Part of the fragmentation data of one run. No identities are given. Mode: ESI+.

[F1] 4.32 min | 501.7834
86.0951;53 130.0654;16 154.1591;11 159.0910;100 159.1095;44 160.0946;17 187.0826;17 187.1041;11 198.1265;12 203.1389;24 255.1471;16 269.1580;14 272.1738;43 284.1737;11 297.1532;21 300.1664;17 328.0204;11 369.1973;16 373.1812;57 374.1874;19 388.1589;11 428.2556;21 428.8995;11 442.7762;11 483.2520;19 483.9749;11 484.2263;10 486.2783;15

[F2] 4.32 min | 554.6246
120.0788;24 144.0495;16 159.0733;16 165.1021;34 184.0710;20 201.1265;19 202.0835;17 227.1688;17 230.0792;17 231.0769;18 259.1710;16 276.1349;100 277.1332;16 281.1072;22 298.1453;17 325.1512;19 342.2194;17 343.1595;36 371.7802;16 388.1895;21 389.2166;25 427.1736;16 455.9305;17 466.5198;16 480.2310;20 529.5828;16 544.2664;16 552.5756;16

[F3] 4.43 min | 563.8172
129.0977;45 136.0791;49 140.0804;35 155.1136;36 197.1294;73 209.1361;33 225.1231;38 230.1533;34 254.1627;41 294.1154;35 302.1510;57 303.1550;37 312.1573;100 313.1737;52 321.1486;40 336.8225;34 351.6953;80 352.2014;45 376.8934;37 397.2436;49 397.7341;36 407.2280;41 416.1859;32 425.2469;37 432.7230;33 455.5558;33 499.7137;46 500.7434;40

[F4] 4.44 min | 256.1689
103.0550;5 116.0603;4 126.0446;3 141.0677;7 152.0613;76 153.0602;13 156.0829;5 163.0452;5 165.0680;100 166.0745;45 167.0830;73 167.1559;9 168.0613;5 168.0855;18 169.0623;12 187.0815;4 201.0052;4 219.1428;5

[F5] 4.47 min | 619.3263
102.0511;30 116.0723;27 147.0406;27 207.1105;46 215.1380;43 221.1547;27 230.1576;56 230.9018;26 302.1510;100 330.1579;27 384.1266;34 397.2357;35 415.6631;33 451.2586;29 455.9734;28 457.9790;35 477.9906;39 478.9863;43 493.2344;30 540.0078;85 558.0062;26 559.0110;30 571.2429;29 571.8434;29 572.2901;31 585.7576;33 612.8737;29 619.3182;35

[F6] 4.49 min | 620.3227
84.0778;14 86.0970;15 104.0508;12 166.0835;16 195.1056;13 207.0404;13 207.1123;100 214.1232;14 235.1058;74 236.1091;12 240.0637;19 288.1994;16 376.2173;15 409.1022;12 417.2573;17 429.1396;18 435.0212;14 475.7714;15 481.2397;15 487.2460;19 564.3042;47 565.3214;16 571.9812;19 575.1553;12 578.8137;13 610.5339;17 611.7916;14 620.3213;27

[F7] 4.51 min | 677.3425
120.0784;25 157.0598;12 174.0877;17 175.0868;10 202.0814;67 203.0798;10 219.1443;18 288.2001;28 321.1502;11 331.1378;38 332.1378;11 349.1494;81 350.1517;29 417.2463;15 433.2231;10 448.2137;10 449.2148;7 564.3138;36 565.3120;10 577.3017;12 611.7972;21 612.2920;7 660.2738;7 668.8411;22 669.3279;14 675.0950;12 675.2917;7 677.3436;100

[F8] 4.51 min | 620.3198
119.0764;21 207.1111;100 227.0531;17 229.1266;17 235.1096;80 251.1503;17 286.1394;17 288.2009;25 289.1612;24 334.1738;59 344.1284;16 381.2044;17 382.2467;17 390.2036;16 457.1783;19 459.9258;16 466.9261;17 503.2737;34 504.2817;20 505.2340;30 521.7911;21 528.2267;40 564.3146;69 571.0777;26 580.3118;22 587.7668;22 597.8333;19 620.3231;46

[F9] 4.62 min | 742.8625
104.0556;10 202.0777;10 207.1117;8 229.0623;17 235.1064;14 246.0907;48 288.2062;20 333.1245;32 334.1728;7 359.1491;8 417.2414;21 435.1656;12 452.2004;7 462.1756;17 463.1685;9 480.1841;12 551.2662;7 562.2303;7 564.3084;21 565.3259;8 579.2576;19 677.3147;16 677.8119;15 725.8464;7 734.3546;24 734.8439;9 735.3693;14 742.8603;100

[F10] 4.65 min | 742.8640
104.0521;8 187.1107;11 201.0678;13 202.0864;9 207.1105;9 246.0902;37 315.2259;11 333.1226;21 333.1740;12 417.2429;14 449.2201;9 462.1712;17 480.1915;9 509.2705;9 511.8215;9 564.2415;9 564.3138;13 610.9934;9 613.2538;9 620.3309;14 650.0171;9 678.3481;9 693.2978;11 720.3347;9 723.8292;9 725.3362;13 734.8504;13 742.8564;100

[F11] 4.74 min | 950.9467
225.0793;22 249.1390;16 275.0392;19 363.1555;35 382.1862;15 434.1713;24 453.2012;24 579.2579;25 618.4125;24 672.5291;17 693.3009;27 740.3940;17 751.3254;18 790.5123;16 815.3504;15 816.8417;15 865.0917;16 898.4080;26 906.3924;15 922.3773;28 923.0193;25 928.2210;17 941.9381;16 943.5760;15 947.0851;18 948.3988;17 948.5400;19 950.9366;100

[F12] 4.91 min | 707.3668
108.0412;6 137.0819;7 218.0975;12 229.1555;100 230.1586;17 232.1150;7 246.0886;25 248.0834;7 260.1055;6 300.1996;9 302.1439;8 345.1551;12 346.1924;6 350.1524;6 373.1873;12 373.2047;11 406.1955;8 426.1660;7 547.1761;7 564.5422;7 565.5485;7 567.8002;6 601.3431;9 620.3259;7 621.2159;7 698.3502;8 704.3517;7 704.6862;6

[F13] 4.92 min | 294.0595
116.0530;2 122.9959;5 123.0533;2 124.0064;2 124.9941;3 128.0635;4 129.0679;13 130.0742;4 158.9750;100 159.9772;8 160.9714;50 161.9774;3 162.9695;8 173.0991;2 189.0161;2 205.1034;4

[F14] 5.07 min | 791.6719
129.0982;7 197.1854;6 249.1699;9 267.2837;6 414.8480;7 580.8025;9 603.5414;9 605.5471;100 606.5527;43 612.8397;6 624.3849;7 628.8562;7 637.1278;6 653.4093;6 676.7571;7 690.0180;8 692.3760;7 702.8724;8 731.2063;10 747.7785;7 750.8873;11 756.1135;8 760.7067;7 767.6376;9 773.9955;6 788.4280;6 789.7322;8 791.6657;6

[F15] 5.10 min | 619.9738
136.0770;23 157.1378;40 224.1457;31 235.1080;28 275.0399;100 276.0392;67 277.0402;68 279.0435;31 279.1187;31 280.0340;26 292.0570;41 294.0581;38 305.1724;28 317.1111;33 377.1201;25 381.6851;35 448.7910;22 458.8942;44 465.9515;26 466.9408;26 505.7390;25 549.9429;35 554.0787;33 587.6326;26 601.9868;23 612.3312;22 615.9579;38 618.0781;24

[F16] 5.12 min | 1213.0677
129.0672;6 196.1106;5 196.9912;4 216.0955;4 263.1590;5 275.0394;100 276.0442;8 277.0348;48 292.0841;4 294.0621;14 308.0741;6 409.1193;5 571.9160;4 788.8862;4 805.7881;4 858.3609;5 922.0132;13 923.5984;6 1026.7635;4 1098.5693;6

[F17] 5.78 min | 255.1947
120.0438;6 144.0388;5 152.0586;6 158.0997;5 159.0658;100 160.0370;8 160.0797;6 172.0744;47 177.0410;5 184.0793;19 186.0808;6 203.1495;7 216.1412;9

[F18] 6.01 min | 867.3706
124.0402;5 186.0872;5 194.0887;6 199.1368;5 205.0751;5 231.1164;5 264.2628;6 338.2929;5 366.0405;7 437.1909;5 453.1667;100 454.1718;49 455.1734;16 463.1255;7 467.2047;7 542.2468;6 599.2526;5 605.5607;14 605.6644;5 606.5570;6 607.5754;5 625.0941;6 683.5925;5 734.9747;7 744.4213;7 770.0757;6 779.0335;5 824.9589;5

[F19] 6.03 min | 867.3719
95.0855;7 151.1442;6 155.1213;6 173.0908;6 227.1713;5 272.1219;6 278.0189;8 332.1277;6 366.8567;8 431.2425;6 437.1888;10 453.1655;100 454.1657;21 455.1859;11 469.2966;7 537.7368;6 550.2589;7 580.2914;5 603.5302;11 604.5343;11 605.5509;25 606.5549;12 622.8887;5 645.1852;6 649.5045;5 742.4899;5 761.0176;6 846.9891;6

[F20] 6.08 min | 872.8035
104.0506;8 187.1382;9 215.1388;17 249.1283;9 343.1995;15 389.1947;8 437.1931;38 453.1667;76 454.1695;88 455.1661;100 456.1706;26 457.1737;19 457.2134;19 462.2510;18 718.4121;8 761.7338;10 762.7402;12 769.6767;9 775.4673;10 833.7958;16 834.1003;10 834.7553;10 835.0961;13 840.4720;9 841.3024;9 867.1367;15 869.9141;9 872.7944;19

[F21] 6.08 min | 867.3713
437.1913;3 453.1653;100 454.1699;30 455.1731;11 456.1697;2

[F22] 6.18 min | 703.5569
124.9951;9 129.1046;9 165.1656;7 184.0717;100 184.0992;8 185.0655;11 188.1094;8 200.1745;9 202.1101;8 213.1078;7 222.1240;7 233.0173;6 279.2674;9 337.2715;13 338.2746;7 339.2885;89 340.2910;17 364.2560;26 365.2863;7 400.8897;8 438.1834;8 521.4136;7 536.8581;7 561.5278;8 563.5300;14 564.5347;7 627.2756;9 660.3513;8

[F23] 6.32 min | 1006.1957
136.0742;29 267.1103;25 283.1272;100 284.1318;10 295.1084;18 343.1919;12 394.1853;10 396.1615;10 414.1656;90 415.1714;18 416.1661;14 513.2356;63 514.2365;11 833.7861;12 857.4018;14 866.4742;14 866.8016;25 867.1515;10 910.4734;16 910.8085;10 911.1525;10 964.5130;12 964.8377;13 965.1631;12 965.4933;15 998.5179;13 1004.1937;21 1004.5298;26

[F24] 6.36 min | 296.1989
99.0420;4 130.0601;11 159.0686;22 163.1076;3 167.0786;5 168.0801;8 170.0555;4 172.0721;4 183.0675;5 184.0739;100 185.0809;45 186.0889;8 187.1012;7 191.1776;4 210.0917;3 214.9354;4

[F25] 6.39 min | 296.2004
95.0881;7 109.1029;6 119.0845;7 123.1185;8 130.0674;11 158.9006;6 159.0641;73 168.0806;28 170.0637;7 172.0764;11 172.1046;8 173.0786;14 176.1313;7 176.9885;6 180.9934;9 184.0737;100 185.0790;62 185.1126;8 186.0916;8 186.9154;12 187.0907;8 194.9492;6 198.0992;7 200.1195;6 214.1212;9 218.0456;6 282.1386;6

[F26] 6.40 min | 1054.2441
187.0342;7 310.1456;5 358.1658;100 361.1730;6 363.2943;6 471.2417;7 480.3132;6 502.2970;6 513.1721;7 520.3483;6 542.3084;5 542.3474;6 554.2534;7 564.3376;7 605.5480;7 618.5158;6 639.5585;6 650.3796;7 744.3858;8 790.4073;6 790.5356;6 845.0507;10 863.1367;6 893.6138;5 957.0297;5 1019.4476;6 1048.5603;9 1054.2517;20

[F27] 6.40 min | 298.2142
76.9272;9 92.0619;6 149.1301;4 159.0655;73 160.0888;16 161.0794;8 168.0546;4 168.0800;8 169.0502;4 169.0795;5 170.0597;5 172.0730;74 173.0804;13 184.0745;100 185.0812;15 186.0811;8 187.0932;9 196.0804;6 197.0769;5 198.0887;13 207.0161;5 210.9663;7 225.0417;4 230.0664;6 255.0496;6 272.9320;4 298.2165;26

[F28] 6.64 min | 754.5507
77.0366;20 86.0998;17 171.1126;22 184.0693;65 191.1773;19 260.1968;59 282.2752;22 294.3152;19 307.2992;35 313.2685;32 314.2804;22 330.2829;19 337.2798;24 361.2733;100 362.2756;31 363.2858;61 364.2921;42 382.2673;87 389.3055;70 392.2948;50 394.3599;17 467.3571;31 495.3471;75 496.3556;18 608.4286;19 611.5446;21 613.5518;47 746.4000;18

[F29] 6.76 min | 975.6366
170.0555;6 173.0730;7 195.9539;6 230.1196;10 251.1235;6 263.9171;7 264.2741;6 339.2837;11 340.2895;8 440.3484;6 471.2722;6 496.3400;100 497.3572;17 498.3501;7 522.3605;5 524.2552;6 544.3451;8 589.2274;6 592.2894;6 611.6119;8 612.6078;7 714.8550;6 749.4567;6 810.6227;7 844.4267;7 870.9987;6 891.4650;6 943.1997;7

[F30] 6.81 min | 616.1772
126.0516;7 137.1321;5 138.0527;7 144.0708;6 168.0600;5 176.9754;5 184.0705;5 187.0847;5 187.1427;4 197.0183;4 197.0425;8 204.0785;4 204.0969;5 264.2682;33 275.9307;4 282.2849;7 295.9676;5 309.1729;6 365.1329;8 417.1432;4 504.5141;8 520.5117;6 534.7568;6 544.1222;4 557.1536;10 558.1713;14 614.1802;8 616.1750;100

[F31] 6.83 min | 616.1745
129.0847;6 138.0521;30 140.0648;7 154.0451;6 203.1414;5 233.0535;7 264.2666;18 265.2728;12 266.2877;5 277.0009;6 282.2765;7 284.2921;12 302.3653;5 303.3134;5 312.2426;5 329.1971;7 356.3438;7 375.2688;5 388.0865;5 473.4579;5 475.2234;7 502.4981;6 517.1545;5 537.2272;6 557.1622;33 558.1615;10 614.1916;7 616.1709;100

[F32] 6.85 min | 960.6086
104.1075;11 136.0792;3 184.0746;5 339.2865;19 340.2935;5 462.2924;11 463.3041;6 479.3092;3 480.3062;71 480.4489;3 481.3124;24 482.2643;3 482.3041;4 482.3576;100 483.3664;26 484.3010;3 484.3578;3 502.2923;3 504.3447;3 522.3533;11 524.2689;4 524.3045;4 652.0526;3 769.6477;3 782.2577;2 805.5021;3 860.4506;3 922.8985;3

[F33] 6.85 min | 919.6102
195.0764;4 197.1186;4 284.2978;4 339.2879;24 379.2467;4 398.2792;4 422.3142;6 428.2557;5 438.2957;21 439.2954;5 440.3033;9 446.2506;4 462.2986;13 480.3080;40 481.3092;4 482.2507;4 482.3605;100 483.3633;35 484.3809;6 504.3344;5 537.3362;4 544.3327;4 546.2617;4 605.5563;4 712.3672;4 721.4901;3 761.4119;3 880.7817;3

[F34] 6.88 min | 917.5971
104.1052;10 184.0700;4 220.1152;4 223.0564;3 266.2851;4 284.2930;4 308.2887;4 339.2881;25 340.2869;6 420.2846;5 438.2982;21 439.3009;8 460.2855;3 462.2947;4 480.3092;37 481.3050;7 481.3520;4 482.2628;13 482.3578;100 482.5481;3 483.2677;6 483.3695;15 546.3514;3 582.2854;3 689.3494;4 744.4795;3 863.3710;3 888.0744;4

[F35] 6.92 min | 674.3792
131.0744;4 161.1342;5 163.1504;4 168.0347;4 173.0952;6 184.0726;72 184.1130;4 185.0734;4 197.0814;10 211.1290;10 275.1111;4 295.0614;5 315.1049;57 315.1750;5 316.1048;23 317.1100;4 333.1129;10 357.1866;7 358.1967;6 381.2600;100 382.2656;19 503.2457;30 504.2530;11 505.2557;8 527.3192;38 527.3772;5 528.3238;10 674.3781;78

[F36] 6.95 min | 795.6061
184.0728;100 185.0733;3 185.0902;3 197.0773;3 197.2237;2 266.2514;2 339.2845;4 353.2881;4 365.1513;2 605.5535;12 606.5516;22 607.5516;14 608.5605;4 653.5568;3 655.5681;2 795.5960;3

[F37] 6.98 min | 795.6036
96.0875;2 111.0797;2 146.9811;3 184.0718;100 185.0774;3 195.0023;2 215.1002;2 242.1292;2 265.2602;2 310.2557;2 312.2938;3 339.1966;2 340.2881;3 341.2938;4 345.0271;2 352.2751;2 354.3016;4 587.0854;2 605.5490;5 606.5479;30 607.5544;17 608.5558;5 653.5508;4 655.5800;3 677.5579;3

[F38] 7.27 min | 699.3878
95.0835;6 102.0644;3 178.1719;3 184.0724;66 247.2899;3 261.2486;6 265.2518;4 266.2852;7 279.2676;11 287.3066;4 315.1060;8 320.2358;3 337.2691;14 338.2762;7 339.2871;100 340.2912;10 359.2330;5 364.2586;22 407.2770;16 408.2796;9 472.2732;3 503.2664;5 504.2421;3 553.3286;7 554.3450;8 561.5260;9 577.6257;4 699.3875;52

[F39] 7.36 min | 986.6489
216.0615;2 341.3025;34 342.3080;9 421.2694;5 464.3110;23 465.3132;7 482.3226;100 483.3257;22 484.3286;4 504.3028;9

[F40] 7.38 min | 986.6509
310.3131;2 339.2834;2 341.3026;45 342.3083;8 421.2668;4 464.3134;21 465.3143;5 482.3225;100 483.3252;26 484.3290;3

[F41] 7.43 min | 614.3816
69.0724;7 98.9839;8 121.1004;8 126.0517;7 138.0531;82 139.0537;10 145.0719;8 168.0626;45 186.0780;40 186.1357;8 204.0854;70 205.0838;11 231.0906;7 252.2713;12 261.0387;9 264.2670;100 265.2798;11 282.2803;8 366.1348;26 369.1356;7 490.4924;20 502.4942;35 503.5023;11 504.4942;10 504.5314;14 520.5087;60 521.5175;21 577.5379;7

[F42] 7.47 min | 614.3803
86.0977;5 126.0542;9 127.0589;7 138.0537;100 144.0688;8 168.0640;59 169.0674;5 186.0778;12 204.0850;35 222.1464;5 233.1499;12 239.2290;5 252.2699;5 256.2668;9 264.2684;77 265.2699;22 265.3320;5 266.2729;11 308.2743;5 327.1342;6 335.1038;5 366.1374;38 367.7308;5 502.5053;14 506.4897;5 520.5077;56 521.5150;23 522.5106;8

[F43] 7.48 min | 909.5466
166.0807;9 184.0694;8 185.0962;9 221.0721;9 261.0486;9 264.2662;9 265.2451;8 283.0188;100 309.0446;8 316.0932;10 341.3353;9 342.3228;8 392.7819;10 452.2419;9 466.2501;9 503.2499;9 628.5400;31 629.5507;20 630.5399;12 631.5631;25 649.5164;16 653.5474;10 653.9183;10 667.5243;12 711.5413;9 890.0101;8 907.5254;8 909.5504;77

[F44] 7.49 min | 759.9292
138.0528;7 167.0324;4 168.0672;18 184.0718;100 185.0745;5 186.0784;9 197.0432;4 204.0859;17 256.0827;4 264.2703;5 274.0903;31 275.0928;5 292.1006;6 339.2838;4 340.2885;7 364.2891;4 366.1349;26 368.1411;6 520.5087;18 521.5138;4 577.5217;8 578.5154;3 615.5672;9 616.5604;5 619.6087;6 657.2362;7 756.5508;5 757.5549;4

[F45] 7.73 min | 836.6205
105.0714;5 135.0811;5 138.0494;7 145.0997;5 146.9857;5 184.0726;100 185.0744;17 190.0635;5 330.2842;6 341.3055;11 361.2680;13 362.2813;4 363.2921;5 365.2992;5 514.3473;5 530.3825;4 573.4771;6 575.5085;5 575.5356;5 576.5086;7 577.5167;18 578.5253;6 651.5336;18 652.5954;8 653.5482;12 654.5474;5 655.5540;13 834.6568;6

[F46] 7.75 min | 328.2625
119.0836;5 128.0620;4 141.0031;6 144.0390;5 147.1113;4 159.0708;30 160.0776;3 172.0722;17 173.0826;5 184.0732;11 228.1417;7 245.0454;4 267.3001;5 328.2634;100

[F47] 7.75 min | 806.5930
83.0455;4 109.0983;3 117.0637;3 146.9776;6 184.0719;100 185.0751;10 213.1654;4 246.2464;4 266.1732;3 356.3032;4 361.2740;12 362.2841;4 363.2914;4 387.2908;11 389.3077;11 390.3161;4 391.3088;4 446.3456;4 599.4949;7 605.5443;11 606.5504;4 607.7838;3 619.5633;5 622.4772;3 667.5737;5 747.4899;3 751.4986;4 804.5784;4

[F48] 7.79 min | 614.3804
126.0523;12 138.0542;100 139.0574;5 140.0618;3 144.0625;9 168.0634;57 169.0678;8 186.0736;31 204.0859;55 205.0899;3 206.0910;3 247.2386;3 252.2670;13 264.2673;95 265.2714;17 282.2768;16 283.2853;4 366.1399;21 367.1391;3 490.4934;7 491.4917;3 502.4931;16 503.4999;10 504.5134;5 505.5084;3 520.5062;65 521.5117;19 522.5068;6

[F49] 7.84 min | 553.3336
93.0676;5 109.0620;5 125.1323;5 128.0669;6 137.0529;5 149.0607;4 165.0868;5 166.0925;4 173.1385;4 182.1133;4 211.1302;28 212.1357;5 219.1523;5 237.1625;10 247.2064;5 277.0500;5 277.1136;5 291.1516;4 325.6534;4 357.1888;32 357.3423;6 389.2778;5 407.2809;46 408.2798;10 442.7804;4 463.3243;4 493.2838;4 553.3350;100

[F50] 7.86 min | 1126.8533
185.1884;4 186.1209;4 204.0855;5 217.1236;3 366.1404;6 403.2891;4 562.4265;4 581.5522;4 616.3590;4 657.2311;6 703.5374;5 705.4741;4 709.4995;4 711.5217;5 731.2830;6 764.5480;18 765.5533;15 766.5594;7 767.5576;4 768.5059;4 768.5841;100 768.6774;6 769.5831;40 770.6055;12 804.5715;3 810.5834;5 857.9858;5 961.9685;3

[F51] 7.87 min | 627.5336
95.0967;8 103.0389;8 126.0585;7 138.0520;6 167.0517;7 168.0667;26 169.0986;6 193.0972;8 197.0503;6 198.0434;6 198.0762;7 204.0873;20 224.0015;6 252.2696;13 262.2494;10 264.2659;100 265.2711;17 274.0885;7 275.0938;9 283.2757;15 309.1884;6 310.0884;7 341.3150;7 342.3098;9 366.1296;9 389.1217;12 505.3772;7 513.2621;7

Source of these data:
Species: Homo sapiens
Mass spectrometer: maXis
Preparation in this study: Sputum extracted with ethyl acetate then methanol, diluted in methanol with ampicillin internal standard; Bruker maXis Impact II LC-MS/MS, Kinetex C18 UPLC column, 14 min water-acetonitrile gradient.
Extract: ethyl acetate and methanol
Method: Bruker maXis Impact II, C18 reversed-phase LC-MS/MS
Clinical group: cystic fibrosis
Material: sputum
Project: Longitudinal CF Sputum Samples
Keywords: Cystic Fibrosis
